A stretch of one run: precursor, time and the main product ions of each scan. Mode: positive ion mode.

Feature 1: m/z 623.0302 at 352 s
peak_mz: 269.9420 289.9341 329.9520 331.9528 351.9656 373.9594 393.9705 413.9795 415.9756 416.9566 455.9888 457.9807 475.9948 477.9829 540.0066 541.0107 558.0132 623.0292
Int.: 0.07 0.09 0.07 0.20 0.09 0.07 0.19 0.17 0.12 0.06 0.24 0.06 0.26 0.44 1.00 0.16 0.29 0.85

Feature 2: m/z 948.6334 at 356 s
peak_mz: 104.0900 104.1118 184.0760 270.9877 313.2752 314.2728 454.2430 454.2826 459.2482 460.2513 461.2686 496.3351 497.3482 518.3218 519.3221 520.3135 521.2877 521.3365
Int.: 0.05 0.42 0.18 0.03 0.05 0.03 0.03 0.03 0.32 0.12 0.03 0.37 0.08 1.00 0.22 0.08 0.03 0.03

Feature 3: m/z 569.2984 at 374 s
peak_mz: 104.1114 184.0752 185.0447 185.0808 213.1692 255.2038 361.2796 385.2540 387.2802 397.3045 415.3086 416.3083 416.3317 433.3298 473.3281 491.3351 492.3126 492.3382
Int.: 0.23 0.85 0.09 0.09 0.08 0.11 0.11 0.08 0.09 0.30 0.25 0.12 0.10 0.13 0.15 1.00 0.20 0.23

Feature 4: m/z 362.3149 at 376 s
peak_mz: 95.0953 97.1082 124.0549 126.0686 138.0657 139.0757 140.0809 152.0878 164.0914 210.1955 238.1818 278.1999 278.2807 292.2355 292.2993 334.3232 335.3335 362.3140
Int.: 0.01 0.01 0.02 0.11 0.04 0.14 0.03 0.02 0.01 0.01 0.01 0.01 0.01 0.02 0.07 0.02 0.01 1.00

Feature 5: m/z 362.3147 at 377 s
peak_mz: 111.1211 124.0549 126.0645 138.0702 139.0762 140.0765 149.0804 152.0856 164.1502 180.1094 184.0746 264.2440 292.3008 293.3022 334.3208 344.3210 346.2501 362.3148
Int.: 0.02 0.06 0.07 0.05 0.20 0.02 0.02 0.06 0.02 0.02 0.02 0.02 0.07 0.02 0.04 0.02 0.02 1.00

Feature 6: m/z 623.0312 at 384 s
peak_mz: 184.0723 289.9409 291.9413 309.9543 331.9494 351.9524 353.9501 393.9650 413.9787 415.9767 455.9868 457.9792 475.9879 477.9880 540.0043 541.0008 558.0109 623.0337
Int.: 0.13 0.07 0.08 0.08 0.08 0.09 0.08 0.14 0.18 0.12 0.21 0.07 0.20 0.38 1.00 0.12 0.31 0.99

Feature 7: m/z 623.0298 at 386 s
peak_mz: 125.9945 184.0741 289.9421 331.9490 333.9519 351.9628 353.9478 393.9673 413.9731 415.9703 455.9903 457.9900 475.9884 477.9848 540.0028 541.0076 558.0163 623.0323
Int.: 0.07 0.20 0.08 0.15 0.06 0.13 0.07 0.20 0.13 0.16 0.27 0.10 0.25 0.38 1.00 0.16 0.31 0.96

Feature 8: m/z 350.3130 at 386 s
peak_mz: 95.0900 126.0632 134.1120 139.0715 145.1041 184.0731 207.1223 238.1829 264.2704 265.2367 280.2968 297.1935 322.3260 350.3125
Int.: 0.06 0.07 0.10 0.04 0.05 0.13 0.04 0.07 0.05 0.05 0.11 0.04 0.04 1.00

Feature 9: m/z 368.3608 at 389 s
peak_mz: 121.0984 159.1208 174.1446 266.2639 280.2935 290.2902 298.2660 301.1006 307.2896 307.3147 308.2892 309.3116 336.2440 336.3367 337.2776 337.3259 352.2451 368.3656
Int.: 0.05 0.10 0.05 0.09 0.07 0.05 0.06 0.06 0.10 0.14 0.12 0.05 0.08 1.00 0.05 0.18 0.05 0.17

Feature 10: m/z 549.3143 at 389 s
peak_mz: 104.1096 105.1166 125.0021 184.0752 185.0756 195.0056 207.9967 253.1970 281.2231 341.3026 342.3020 367.3262 397.3136 415.3176 433.3262 443.2480 461.2618 462.2697
Int.: 0.14 0.02 0.03 1.00 0.06 0.05 0.10 0.07 0.03 0.17 0.04 0.02 0.05 0.10 0.02 0.04 0.19 0.05

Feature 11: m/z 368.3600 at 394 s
peak_mz: 119.0913 123.1181 133.1032 147.1203 159.1156 161.1359 173.1334 175.1455 199.1603 238.2485 241.1966 279.2773 307.3123 308.2261 308.3059 309.3068 311.2923 336.3406
Int.: 0.05 0.05 0.06 0.10 0.06 0.05 0.06 0.06 0.05 0.09 0.06 0.25 0.05 0.07 1.00 0.34 0.09 0.17

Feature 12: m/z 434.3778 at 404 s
peak_mz: 114.0671 126.0654 140.0874 152.0858 154.0984 189.9820 336.2956 339.2808 364.3294 374.3162 376.3422 400.3051 402.3441 403.2924 403.3479 404.3580 416.3583 434.3784
Int.: 0.05 0.07 0.09 0.14 0.14 0.05 0.07 0.07 0.15 0.11 0.05 0.05 1.00 0.10 0.33 0.11 0.14 0.26

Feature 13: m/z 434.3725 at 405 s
peak_mz: 105.0597 105.0910 109.0985 123.0950 152.0853 154.0889 182.1289 184.0679 336.2987 364.3355 374.3234 391.3724 392.3204 402.1626 402.3395 403.2650 403.3452 434.3726
Int.: 0.07 0.06 0.08 0.06 0.19 0.07 0.07 0.08 0.14 0.14 0.13 0.07 0.12 0.07 1.00 0.07 0.14 0.43

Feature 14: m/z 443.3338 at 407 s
peak_mz: 95.0868 107.0914 111.1213 115.0784 129.0564 164.1579 165.0871 166.1192 178.0584 184.0511 184.0777 291.2953 297.3055 386.3126 404.3196 414.3305 441.2993
Int.: 0.15 0.14 0.13 0.14 0.14 0.14 0.22 0.15 0.14 0.15 0.21 0.13 0.14 0.14 0.20 0.22 1.00

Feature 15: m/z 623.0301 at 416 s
peak_mz: 331.9554 347.1938 373.9461 373.9652 393.9738 413.9780 415.9721 455.9878 457.9825 475.9928 477.9843 478.9936 539.9304 540.0041 541.0045 558.0193 559.0128 623.0348
Int.: 0.14 0.08 0.07 0.06 0.22 0.14 0.21 0.20 0.08 0.22 0.50 0.07 0.11 1.00 0.11 0.32 0.07 0.95

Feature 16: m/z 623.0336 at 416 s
peak_mz: 259.1923 287.9449 289.9435 329.9578 331.9513 351.9570 393.9698 413.9708 415.9737 455.9828 457.9778 475.9877 477.9895 478.9968 540.0079 541.0060 558.0153 623.0323
Int.: 0.06 0.07 0.12 0.05 0.09 0.07 0.31 0.10 0.14 0.21 0.06 0.24 0.42 0.06 0.98 0.13 0.33 1.00

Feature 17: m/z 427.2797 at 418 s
peak_mz: 115.0333 116.0646 135.0120 165.0920 166.0826 184.0732 187.1474 211.1238 226.1850 312.2840 425.2665 427.2797
Int.: 0.06 0.06 0.06 0.29 0.06 0.13 0.07 0.06 0.07 0.08 0.08 1.00

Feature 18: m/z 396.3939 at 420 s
peak_mz: 95.0877 98.0777 106.0574 109.1033 112.0781 123.1154 143.0809 161.0960 184.0777 192.1131 199.1438 264.2385 290.2865 298.2737 299.2791 307.3020 336.3384 337.3291
Int.: 0.06 0.09 0.07 0.05 0.05 0.06 0.07 0.06 0.08 0.05 0.08 0.10 0.08 0.14 0.06 0.12 1.00 0.19

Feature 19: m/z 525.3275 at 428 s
peak_mz: 104.1140 109.1054 142.0618 155.0074 156.0450 168.0115 184.0731 224.0312 225.0286 267.2361 285.2787 341.2155 341.3046 342.3028 343.3204 360.2968 373.2119 383.3536
Int.: 0.05 0.06 0.04 0.20 0.03 0.11 0.18 0.36 0.06 0.04 0.05 0.05 1.00 0.22 0.07 0.04 0.05 0.04

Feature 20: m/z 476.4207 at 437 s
peak_mz: 113.0934 149.1013 165.0934 166.0979 182.1303 190.0842 195.1129 196.1501 207.1118 336.2990 416.3646 417.3543 434.3674 444.3883 445.3986 473.3992 473.4261 476.4185
Int.: 0.11 0.14 0.33 0.12 0.28 0.09 0.10 0.09 0.18 0.20 0.33 0.14 0.20 1.00 0.44 0.10 0.11 0.41

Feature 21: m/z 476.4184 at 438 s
peak_mz: 113.1013 164.1071 165.0906 166.0988 182.1283 190.0876 195.1149 196.1426 207.1085 208.1191 336.2946 376.3304 416.3569 444.3871 445.3936 473.3988 474.4112 476.4179
Int.: 0.14 0.12 0.24 0.12 0.19 0.08 0.16 0.19 0.16 0.10 0.12 0.10 0.25 1.00 0.47 0.24 0.21 0.53

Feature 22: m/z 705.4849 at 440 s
peak_mz: 125.0024 184.0275 184.0749 184.1492 185.0749 186.0813 349.0575 350.3108 360.2269 373.1345 373.2039 374.1751 374.2145 375.1064 375.2267 376.1486 376.2321 379.2807
Int.: 0.03 0.02 1.00 0.02 0.07 0.03 0.03 0.03 0.02 0.02 0.06 0.02 0.03 0.02 0.34 0.02 0.11 0.04

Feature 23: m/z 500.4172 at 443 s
peak_mz: 113.0998 158.9536 165.0962 184.0760 196.1490 201.0954 216.1143 217.1207 390.3503 442.3071 470.3698 470.4127 471.4051 482.2688 482.4115 483.4065 484.4196 500.4193
Int.: 0.02 0.02 0.01 0.02 0.01 0.01 1.00 0.13 0.01 0.01 0.01 0.07 0.03 0.02 0.44 0.12 0.01 0.25

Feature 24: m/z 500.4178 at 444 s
peak_mz: 184.0680 188.1234 196.1378 216.1140 217.1155 218.1218 442.3647 470.3819 470.4224 471.4179 482.2068 482.4060 483.2530 483.3089 483.3459 483.4105 484.4144 500.4185
Int.: 0.02 0.02 0.02 0.79 0.15 0.04 0.02 0.03 0.05 0.02 0.02 0.65 0.02 0.02 0.04 0.23 0.05 1.00

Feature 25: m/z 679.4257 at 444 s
peak_mz: 100.0717 131.0822 158.9629 184.0753 185.0659 200.9547 226.9509 335.2181 351.2270 352.2310 373.2125 375.2278 376.2061 376.2580 437.1667 677.3865 677.4980 679.4196
Int.: 0.06 0.06 0.07 0.35 0.12 0.09 0.06 0.09 0.13 0.10 0.07 0.34 0.06 0.06 0.06 0.07 0.07 1.00

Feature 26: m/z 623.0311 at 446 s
peak_mz: 204.9700 274.9385 289.9429 291.9377 292.9236 331.9557 333.9422 351.9616 393.9657 413.9757 415.9782 455.9887 475.9921 477.9926 540.0034 541.0188 558.0205 623.0322
Int.: 0.05 0.07 0.11 0.05 0.05 0.18 0.06 0.09 0.18 0.15 0.16 0.18 0.20 0.40 1.00 0.09 0.28 0.77

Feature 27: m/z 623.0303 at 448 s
peak_mz: 204.9756 289.9404 331.9510 333.9492 351.9617 353.9569 393.9711 413.9786 415.9726 455.9853 457.9782 475.9959 477.9940 539.9076 540.0065 541.0068 558.0242 623.0313
Int.: 0.08 0.09 0.16 0.09 0.09 0.09 0.37 0.19 0.23 0.29 0.10 0.27 0.59 0.09 1.00 0.17 0.45 1.00

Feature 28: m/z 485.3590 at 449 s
peak_mz: 95.0923 139.0788 142.9521 147.1232 149.0186 149.1061 158.9538 184.0763 283.2620 341.3181 350.1610 351.2545 442.3364 451.3607 483.3250 485.3593
Int.: 0.04 0.04 0.07 0.04 0.08 0.04 0.04 0.10 0.04 0.04 0.04 0.03 0.04 0.06 0.09 1.00

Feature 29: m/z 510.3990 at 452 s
peak_mz: 117.0760 147.0829 155.0097 201.0890 230.2552 256.2188 256.2669 274.2766 283.2596 284.2606 376.3288 378.3408 476.3679 478.3174 478.3812 479.3812 508.3782 510.4065
Int.: 0.10 0.54 0.07 0.11 0.07 0.11 0.33 0.11 0.53 0.08 0.08 0.20 0.16 0.09 1.00 0.42 0.07 0.23

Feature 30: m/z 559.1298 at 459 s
peak_mz: 223.0666 224.0603 225.0515 227.0367 285.0157 286.0056 287.0092 299.0610 300.0562 301.0609 302.0364 355.0665 356.0744 357.0696 358.0616 359.0752 480.4082 559.1284
Int.: 0.04 0.03 0.09 0.05 0.02 0.02 0.02 0.02 0.03 0.06 0.02 0.02 0.04 0.04 0.02 0.02 0.02 1.00

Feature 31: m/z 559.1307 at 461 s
peak_mz: 223.0628 225.0700 226.0573 227.0052 268.9982 282.1268 283.2632 288.0103 300.0700 357.0685 357.0986 374.2569 503.3893 557.3754 559.1298
Int.: 0.05 0.06 0.04 0.06 0.05 0.05 0.05 0.06 0.06 0.05 0.06 0.05 0.05 0.06 1.00

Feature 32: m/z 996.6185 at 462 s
peak_mz: 123.1196 141.0220 145.1081 184.0744 277.2889 333.2997 385.2132 385.2744 386.2766 387.2806 418.3068 419.3140 436.2253 436.3173 503.3765 526.2925 679.5666 820.5880
Int.: 0.03 0.04 0.03 0.13 0.03 0.04 0.11 1.00 0.24 0.06 0.13 0.04 0.03 0.10 0.03 0.08 0.04 0.04

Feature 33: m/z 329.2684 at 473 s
peak_mz: 125.0031 153.0807 184.0736 185.0792 186.0842 233.0393 236.2190 250.2104 250.2522 264.1683 264.2165 264.2700 265.2265 265.2493 265.2780 266.2747 327.0768
Int.: 0.17 0.03 1.00 0.10 0.04 0.03 0.03 0.05 0.10 0.06 0.08 0.53 0.03 0.04 0.13 0.05 0.08

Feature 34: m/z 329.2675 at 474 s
peak_mz: 125.0055 184.0744 185.0794 228.2328 233.0370 236.2294 250.2575 251.0530 252.0575 259.2013 264.2677 265.2275 265.2686 266.2709 327.0601
Int.: 0.04 1.00 0.06 0.06 0.02 0.02 0.05 0.03 0.02 0.02 0.54 0.02 0.11 0.02 0.02

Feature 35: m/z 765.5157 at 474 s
peak_mz: 146.9839 164.9985 184.0745 514.3200 514.3606 514.4550 515.4637 516.4689 638.3026 638.4468 639.3619 639.4578 640.4159 640.4577 697.5222 698.4337 698.5242 699.5190
Int.: 0.26 0.04 0.16 0.03 0.05 1.00 0.25 0.05 0.04 0.73 0.03 0.38 0.05 0.09 0.50 0.03 0.28 0.05

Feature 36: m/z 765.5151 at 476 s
peak_mz: 146.9847 164.9995 184.0753 474.4692 492.4709 514.3580 514.4583 515.4614 516.4724 638.2965 638.4480 639.2111 639.3724 639.4547 640.4619 697.5216 698.5340 699.5288
Int.: 0.26 0.04 0.21 0.04 0.08 0.08 1.00 0.30 0.09 0.04 0.86 0.04 0.07 0.38 0.05 0.76 0.31 0.11

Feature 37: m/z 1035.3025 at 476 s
peak_mz: 184.0763 509.1458 514.4685 638.4540 639.3671 639.4626 640.4448 642.4495 697.2801 697.3456 697.5226 697.8178 698.3869 698.5296 699.3860 699.5352 700.5501 765.5170
Int.: 0.02 0.01 0.04 0.15 0.03 0.08 0.01 0.01 0.02 0.04 1.00 0.01 0.02 0.43 0.02 0.11 0.01 0.02

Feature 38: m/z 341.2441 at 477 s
peak_mz: 95.0882 98.9884 105.0741 107.0870 119.0905 121.1050 125.0015 135.0823 159.1140 173.1338 184.0322 184.0748 185.0784 185.1341 264.2670 265.2672 266.2685 283.2359
Int.: 0.04 0.08 0.04 0.03 0.04 0.03 0.16 0.04 0.03 0.03 0.04 1.00 0.24 0.03 0.37 0.34 0.05 0.03

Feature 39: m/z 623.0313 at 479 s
peak_mz: 125.9974 287.9477 289.9478 329.9674 331.9560 351.9542 393.9718 413.9774 415.9670 455.9838 457.9799 475.9906 477.9875 540.0020 541.0074 558.0027 621.3916 623.0346
Int.: 0.08 0.08 0.09 0.09 0.11 0.10 0.26 0.19 0.12 0.25 0.09 0.26 0.42 1.00 0.15 0.25 0.08 0.78

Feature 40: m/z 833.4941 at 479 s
peak_mz: 146.9836 184.0221 184.0766 329.2431 514.3898 514.4615 515.4604 638.4031 638.4567 639.4399 652.5979 653.6115 697.5285 698.4687 698.5241 776.5522 776.6071 777.5435
Int.: 0.32 0.11 1.00 0.11 0.15 0.34 0.13 0.30 0.57 0.15 0.31 0.10 0.54 0.08 0.32 0.13 0.40 0.14

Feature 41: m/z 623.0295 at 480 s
peak_mz: 247.9318 267.9432 289.9388 351.9659 353.9583 393.9706 413.9776 415.9720 455.9845 457.9538 475.9972 476.9972 477.9866 540.0036 541.0098 557.9360 558.0122 623.0286
Int.: 0.06 0.06 0.06 0.11 0.07 0.21 0.19 0.20 0.24 0.07 0.31 0.06 0.29 1.00 0.10 0.06 0.27 0.92

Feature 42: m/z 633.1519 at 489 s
peak_mz: 140.0756 141.0446 184.0721 223.0594 224.0498 225.0363 226.0454 226.9490 270.9729 286.0058 301.0471 321.1570 356.0730 357.0740 358.0790 361.0166 631.3943 633.1512
Int.: 0.02 0.02 0.02 0.03 0.02 0.02 0.03 0.02 0.02 0.02 0.02 0.02 0.04 0.05 0.02 0.03 0.02 1.00

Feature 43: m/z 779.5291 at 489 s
peak_mz: 146.9854 184.0735 200.9510 528.3590 528.4752 529.4783 530.4852 652.2762 652.3278 652.4653 653.3853 653.4714 654.4756 711.3905 711.5420 712.4034 712.5400 713.5661
Int.: 0.26 0.23 0.04 0.04 1.00 0.36 0.09 0.03 0.06 0.96 0.05 0.43 0.09 0.03 0.74 0.03 0.32 0.04

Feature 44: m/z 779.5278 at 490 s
peak_mz: 146.9847 184.0757 393.2889 413.2715 506.4774 528.4749 529.3428 529.4760 530.4775 652.3141 652.4664 653.4724 654.4754 711.4126 711.5428 712.4515 712.5381 713.5482
Int.: 0.23 0.17 0.09 0.03 0.04 0.88 0.03 0.29 0.07 0.06 1.00 0.38 0.10 0.03 0.79 0.05 0.31 0.07

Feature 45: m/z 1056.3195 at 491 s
peak_mz: 184.0771 528.4627 652.3591 652.4635 653.4075 653.4705 697.4983 698.5167 711.3086 711.5421 712.3313 712.5477 713.4183 713.5427 714.5646
Int.: 0.03 0.02 0.02 0.17 0.02 0.07 0.02 0.01 0.03 1.00 0.01 0.40 0.02 0.11 0.01

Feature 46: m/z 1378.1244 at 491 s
peak_mz: 184.0748 185.0781 198.0919 671.5658 689.5595 690.5655 691.5559 697.5180 711.5425 712.5433 872.6310 873.6260 1378.1176
Int.: 1.00 0.05 0.01 0.01 0.34 0.15 0.02 0.01 0.05 0.03 0.02 0.02 0.07

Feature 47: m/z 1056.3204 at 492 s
peak_mz: 184.0768 528.4679 529.4933 652.3495 652.4658 653.4152 653.4696 654.4819 697.5228 711.2438 711.3249 711.5402 712.5470 713.4831 713.5462 714.5490 779.5106 779.5411
Int.: 0.02 0.04 0.01 0.02 0.16 0.02 0.06 0.02 0.02 0.01 0.02 1.00 0.42 0.02 0.10 0.03 0.01 0.01

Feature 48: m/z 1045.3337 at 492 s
peak_mz: 184.0749 185.0789 528.4860 652.3962 652.4710 653.4765 654.4697 689.5674 690.5671 691.5627 697.5228 698.5262 711.3776 711.4115 711.5428 712.5461 713.5436 714.5490
Int.: 1.00 0.06 0.03 0.03 0.11 0.04 0.02 0.21 0.12 0.03 0.08 0.03 0.03 0.03 0.70 0.29 0.06 0.02

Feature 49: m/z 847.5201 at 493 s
peak_mz: 140.0735 146.9847 184.0738 528.4722 529.4821 530.4737 652.4634 653.3491 653.4737 654.4511 655.4839 711.3660 711.4251 711.5435 712.5147 712.5499 713.4816 713.5385
Int.: 0.04 0.21 0.60 1.00 0.26 0.06 0.92 0.04 0.34 0.07 0.04 0.04 0.08 0.94 0.24 0.22 0.05 0.12

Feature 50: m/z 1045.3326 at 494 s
peak_mz: 184.0735 185.0769 529.4783 652.4617 653.4350 653.4744 689.5569 690.5587 691.5795 697.5327 698.5053 711.2396 711.3454 711.5406 712.4470 712.5468 713.4908 713.5398
Int.: 1.00 0.06 0.02 0.10 0.02 0.05 0.26 0.18 0.02 0.09 0.02 0.03 0.03 0.67 0.04 0.29 0.03 0.09

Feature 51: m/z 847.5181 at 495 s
peak_mz: 146.9812 184.0757 528.4736 529.4136 529.4626 530.4813 652.3702 652.4689 653.4775 654.4691 661.4494 665.4580 711.4532 711.5419 712.4911 712.5421 713.5418 844.5457
Int.: 0.13 0.52 0.71 0.05 0.28 0.05 0.08 1.00 0.38 0.13 0.04 0.09 0.14 0.71 0.13 0.23 0.05 0.06

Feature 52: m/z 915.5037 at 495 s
peak_mz: 146.9821 184.0750 200.9563 257.1487 528.4731 529.4275 529.4806 530.4693 652.4620 653.4788 654.4695 697.5184 711.3746 711.4274 711.5459 712.4578 712.5417 713.5385
Int.: 0.05 0.15 0.06 0.08 0.47 0.06 0.17 0.06 1.00 0.28 0.07 0.05 0.06 0.13 0.81 0.10 0.54 0.16

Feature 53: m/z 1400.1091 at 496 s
peak_mz: 104.1097 146.9794 184.0736 198.0956 528.4846 652.3602 652.4702 653.4240 653.4725 689.5768 697.5109 711.3255 711.5416 712.4376 712.5485 713.4832 713.5524 714.5558
Int.: 0.03 0.02 0.08 0.05 0.04 0.02 0.14 0.04 0.04 0.04 0.05 0.03 1.00 0.07 0.40 0.02 0.09 0.03

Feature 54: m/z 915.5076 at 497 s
peak_mz: 184.0717 259.1782 348.1648 378.9163 528.4326 528.4730 529.4646 577.2300 652.4691 653.4190 653.4658 654.4795 711.3229 711.5416 712.4272 712.5452 713.5421 737.4965
Int.: 0.09 0.05 0.04 0.03 0.10 0.34 0.14 0.03 0.81 0.11 0.30 0.08 0.05 1.00 0.07 0.46 0.13 0.04

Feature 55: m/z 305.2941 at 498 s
peak_mz: 109.0834 110.0863 122.0849 123.0467 123.0943 124.0953 135.0958 136.1022 137.1037 149.1051 150.1133 152.1383 179.1542 277.2605 288.2699 290.2710 291.2779 305.2950
Int.: 0.01 0.02 0.02 0.01 0.23 0.01 0.03 0.03 0.01 0.02 0.02 0.01 0.01 0.01 0.01 0.09 0.01 1.00

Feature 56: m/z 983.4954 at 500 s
peak_mz: 146.9820 184.0745 226.9530 336.9411 436.8640 528.4516 528.4766 529.4751 652.4664 653.4830 654.4462 654.4862 697.5323 711.5387 712.4698 712.5230 712.5539 713.5372
Int.: 0.10 0.15 0.05 0.05 0.08 0.12 0.18 0.09 0.72 0.29 0.06 0.06 0.06 1.00 0.11 0.32 0.31 0.08

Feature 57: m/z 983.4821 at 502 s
peak_mz: 146.9833 184.0744 226.9493 448.9522 514.8911 528.4727 529.4652 613.4550 652.4667 653.4632 654.4532 654.5151 678.4918 711.4434 711.5380 712.4223 712.5389 713.5736
Int.: 0.10 0.10 0.06 0.06 0.06 0.36 0.16 0.06 0.79 0.17 0.09 0.07 0.06 0.13 1.00 0.06 0.49 0.14

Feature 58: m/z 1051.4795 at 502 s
peak_mz: 146.9837 184.0700 185.0823 226.9541 528.4730 529.4792 652.2313 652.4067 652.4643 653.4715 697.5287 708.5374 711.2153 711.5396 712.5442 713.5358 779.4746 779.5234
Int.: 0.05 0.10 0.03 0.04 0.23 0.06 0.03 0.09 0.32 0.18 0.05 0.03 0.04 1.00 0.34 0.11 0.04 0.08

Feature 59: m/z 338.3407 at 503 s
peak_mz: 96.0949 97.0903 97.1050 107.0873 109.1063 111.0851 111.1191 121.1055 125.0054 135.0015 170.1593 177.1667 184.0734 185.0754 186.0830 264.2663 265.2675 303.3064
Int.: 0.06 0.06 0.07 0.07 0.05 0.07 0.06 0.09 0.09 0.06 0.06 0.05 1.00 0.16 0.05 0.55 0.12 0.06

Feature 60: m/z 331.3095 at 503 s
peak_mz: 122.0835 123.0666 123.0938 124.0977 135.0961 136.0998 147.0916 148.0874 149.1111 177.1389 178.1478 184.0690 191.1392 205.1604 219.1911 264.2696 316.2779 331.3070
Int.: 0.09 0.03 0.24 0.05 0.09 0.03 0.03 0.03 0.09 0.04 0.07 0.03 0.03 0.06 0.07 0.03 0.06 1.00

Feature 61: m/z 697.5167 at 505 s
peak_mz: 146.9849 164.9958 184.0744 185.0793 200.9557 360.3217 514.4592 515.4614 516.4630 528.4559 528.4818 529.4892 638.4529 639.4507 640.4681 652.4550 652.4928 653.4377
Int.: 0.23 0.06 1.00 0.08 0.05 0.15 0.43 0.17 0.09 0.11 0.14 0.04 0.24 0.11 0.10 0.08 0.10 0.04

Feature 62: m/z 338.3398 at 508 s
peak_mz: 111.0800 124.9994 128.1519 134.9959 135.1174 149.1308 163.0912 170.1973 177.1633 184.0740 185.0802 186.0871 194.1917 264.2095 264.2663 265.2482 265.2769 321.3141
Int.: 0.05 0.12 0.05 0.12 0.08 0.08 0.06 0.05 0.13 1.00 0.07 0.07 0.05 0.05 0.49 0.05 0.14 0.06

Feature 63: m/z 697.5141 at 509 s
peak_mz: 124.9968 146.9843 184.0736 200.9528 226.9525 360.3264 514.4520 515.4154 515.4577 516.4617 528.4690 638.3905 638.4267 638.4603 639.4542 640.4582 652.4567 695.1188
Int.: 0.06 0.24 1.00 0.13 0.07 0.14 0.62 0.12 0.22 0.12 0.13 0.09 0.15 0.23 0.09 0.08 0.07 0.06

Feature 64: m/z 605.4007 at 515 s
peak_mz: 161.0659 179.0613 189.0361 200.9539 225.0471 225.0759 433.1316 433.2328 433.2556 493.2483 493.2856 545.3196 545.3761 546.3492 603.3909 603.5349 603.5919 605.4041
Int.: 0.06 0.08 0.09 0.32 0.13 0.63 0.06 0.09 0.09 0.11 0.15 0.09 0.18 0.08 0.09 0.08 0.18 1.00

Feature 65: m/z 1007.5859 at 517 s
peak_mz: 146.9888 200.9494 226.9463 336.9275 362.9272 430.8983 528.4612 652.4712 711.5364 712.5275 725.5313 776.5173 777.5829 939.5964 940.4987 940.6108 941.5651 942.6058
Int.: 0.13 0.08 0.10 0.10 0.08 0.08 0.09 0.17 0.14 0.10 0.09 0.08 0.08 1.00 0.11 0.77 0.13 0.15

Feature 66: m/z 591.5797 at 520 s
peak_mz: 135.0057 184.8896 200.9562 225.0404 226.9520 231.1016 252.8764 307.2985 318.8643 345.1946 349.3397 473.3008 588.2301 589.4283 589.4884 589.5427 589.5858 591.5804
Int.: 0.03 0.03 0.04 0.02 0.03 0.02 0.05 0.02 0.02 0.02 0.02 0.03 0.02 0.04 0.03 0.02 0.03 1.00

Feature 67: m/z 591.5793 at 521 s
peak_mz: 104.0975 109.0780 135.0067 142.9484 200.9511 250.8745 251.1234 252.8717 254.2907 270.9832 320.8638 388.7936 521.3798 531.5298 573.5597 589.4376 589.5327 591.5805
Int.: 0.02 0.02 0.02 0.03 0.05 0.03 0.02 0.05 0.02 0.02 0.03 0.02 0.02 0.02 0.02 0.06 0.03 1.00

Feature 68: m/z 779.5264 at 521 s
peak_mz: 124.9965 135.0097 146.9843 184.0747 185.0711 186.0755 200.9485 226.9585 528.4766 529.4814 530.4603 652.4689 653.4631 654.4751 667.4910 711.5339 712.5436 713.5592
Int.: 0.02 0.02 0.03 1.00 0.06 0.03 0.03 0.04 0.15 0.06 0.03 0.20 0.06 0.04 0.03 0.10 0.05 0.02

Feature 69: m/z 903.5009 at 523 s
peak_mz: 142.9372 146.9820 164.9969 184.0772 226.9563 652.4786 652.5652 711.5471 717.4807 718.4952 776.5950 783.5562 784.5776 835.6598 841.4769 900.5600 901.5453 903.5018
Int.: 0.03 0.06 0.03 0.04 0.07 0.02 0.03 0.03 0.12 0.04 0.06 0.05 0.03 0.03 0.05 0.05 0.03 1.00

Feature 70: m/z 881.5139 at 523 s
peak_mz: 146.9772 184.0738 185.0750 200.9517 226.9467 336.9218 652.4817 766.5054 783.4781 783.5480 784.5586 785.5685 801.5615 802.5688 803.5110 803.5671 878.5746 879.5176
Int.: 0.02 1.00 0.08 0.06 0.04 0.04 0.04 0.03 0.05 0.20 0.08 0.03 0.52 0.27 0.05 0.09 0.03 0.03

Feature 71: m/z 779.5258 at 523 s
peak_mz: 146.9733 164.9238 184.0740 185.0807 186.0786 200.9551 232.9126 312.9687 528.4017 528.4774 529.4708 530.4725 652.4580 653.4701 654.4894 666.4866 711.5331 712.5383
Int.: 0.03 0.02 1.00 0.10 0.02 0.06 0.02 0.02 0.02 0.13 0.04 0.02 0.13 0.06 0.02 0.02 0.08 0.03

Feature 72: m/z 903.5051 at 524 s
peak_mz: 142.9410 146.9846 226.9535 270.9757 294.9333 455.2776 652.4725 711.5386 717.4856 718.4387 718.4990 783.4955 783.5598 784.5780 835.6675 836.6636 901.5511 903.5031
Int.: 0.07 0.04 0.06 0.02 0.02 0.02 0.03 0.03 0.04 0.02 0.05 0.02 0.03 0.02 0.02 0.02 0.02 1.00

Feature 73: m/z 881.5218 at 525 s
peak_mz: 125.0070 184.0737 185.0796 226.9563 255.0867 336.9251 472.9008 711.5312 725.5270 765.5505 783.4814 783.5536 784.5601 785.5471 801.5650 802.5712 803.5669 879.5369
Int.: 0.03 1.00 0.09 0.06 0.03 0.07 0.03 0.04 0.04 0.03 0.08 0.17 0.12 0.03 0.71 0.48 0.11 0.03

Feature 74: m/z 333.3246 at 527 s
peak_mz: 122.0727 122.0887 123.0949 135.0942 137.0715 137.1119 150.1155 150.1394 151.1263 163.1212 164.1139 164.1399 165.1430 184.0762 318.3050 331.2136 331.3178 333.3230
Int.: 0.04 0.03 0.16 0.03 0.03 0.05 0.05 0.03 0.10 0.03 0.03 0.03 0.03 0.03 0.04 0.06 0.04 1.00

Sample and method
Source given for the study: animalia
Mass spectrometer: maXis
Preparation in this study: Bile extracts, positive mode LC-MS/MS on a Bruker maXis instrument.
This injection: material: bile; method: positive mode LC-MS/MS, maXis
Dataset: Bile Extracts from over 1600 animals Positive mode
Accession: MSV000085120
